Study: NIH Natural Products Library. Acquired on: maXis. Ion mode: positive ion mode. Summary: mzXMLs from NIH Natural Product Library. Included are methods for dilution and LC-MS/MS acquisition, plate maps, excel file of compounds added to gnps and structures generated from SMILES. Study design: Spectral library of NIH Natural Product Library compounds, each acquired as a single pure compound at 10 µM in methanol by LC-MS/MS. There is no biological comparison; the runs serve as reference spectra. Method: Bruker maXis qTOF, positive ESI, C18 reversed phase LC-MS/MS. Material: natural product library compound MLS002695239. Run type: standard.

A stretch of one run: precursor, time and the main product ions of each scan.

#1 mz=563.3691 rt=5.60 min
161.014 959
170.013 740
249.078 699
265.103 780
288.914 879
337.101 899
379.134 719
386.067 899
386.310 659
389.426 699
428.871 780
437.208 659
445.163 759
450.842 719
454.955 840
476.237 719
561.311 999
561.360 659

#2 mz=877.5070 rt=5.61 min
200.938 489
226.953 531
262.887 468
365.136 437
381.004 468
474.961 468
489.439 448
524.176 385
537.397 999
538.414 624
539.141 437
539.392 718
541.403 427
594.745 416
619.107 458
623.165 385
639.406 416
791.098 406

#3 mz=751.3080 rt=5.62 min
192.782 293
303.124 222
309.705 202
335.178 187
337.111 399
337.141 172
337.909 202
339.110 202
389.014 182
437.187 999
472.773 182
537.401 207
537.438 217
542.896 187
561.764 182
580.753 172
642.259 187
681.590 192

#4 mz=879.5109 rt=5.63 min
213.096 72
269.960 95
315.847 92
318.665 83
327.822 79
365.125 81
433.654 90
437.217 88
471.212 92
489.158 85
537.396 999
538.397 403
539.387 85
540.853 74
584.669 81
720.033 83
756.965 130
795.427 79

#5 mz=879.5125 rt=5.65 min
132.994 133
162.853 120
226.955 122
365.126 136
366.149 122
366.302 98
368.247 101
437.190 98
535.728 101
537.397 999
538.368 98
538.411 215
539.386 158
580.821 103
599.206 112
675.262 106
678.249 114
800.094 142

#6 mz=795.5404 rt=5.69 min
133.996 286
158.963 198
176.067 213
249.179 193
278.187 245
283.185 265
295.990 224
437.875 203
438.208 234
452.835 193
494.871 203
528.767 245
542.628 198
572.829 302
579.756 193
599.118 213
779.766 182
795.546 999

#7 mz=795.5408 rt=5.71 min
107.970 102
297.145 84
333.064 70
344.948 80
349.874 74
370.883 86
375.219 80
384.817 82
400.924 80
417.144 82
485.972 72
503.082 68
537.397 68
538.407 64
538.745 64
622.545 74
743.935 118
795.545 999

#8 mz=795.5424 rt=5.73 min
156.941 68
196.880 69
241.993 63
343.884 61
421.134 65
431.245 61
470.828 72
476.663 58
508.104 72
512.812 55
523.057 60
537.395 55
704.381 63
719.766 69
747.255 61
769.606 75
779.232 71
795.549 999

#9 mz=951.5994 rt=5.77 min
128.949 107
282.753 135
321.132 137
367.086 129
374.387 121
436.134 162
437.202 999
438.194 453
438.304 112
438.340 143
439.175 118
439.325 110
478.085 121
537.391 425
538.400 261
538.532 129
682.843 143
689.067 159

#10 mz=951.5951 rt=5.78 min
225.049 164
238.824 300
250.173 152
267.848 234
321.104 243
322.115 193
338.334 226
345.299 156
392.307 156
437.195 621
438.203 366
537.390 999
538.404 641
539.404 374
640.958 197
724.333 160
780.677 222
788.633 173

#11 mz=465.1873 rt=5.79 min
134.098 431
222.097 353
243.932 431
245.133 401
251.090 441
265.151 372
274.821 411
290.201 548
313.993 49
342.921 215
367.056 333
373.152 313
385.235 382
465.191 999

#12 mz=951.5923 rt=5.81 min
129.988 313
294.137 258
343.135 258
379.108 326
381.254 313
417.145 272
435.185 251
437.192 999
438.195 313
438.327 326
473.155 251
521.438 279
537.399 353
539.404 449
560.534 251
666.097 272
699.793 272
818.005 272
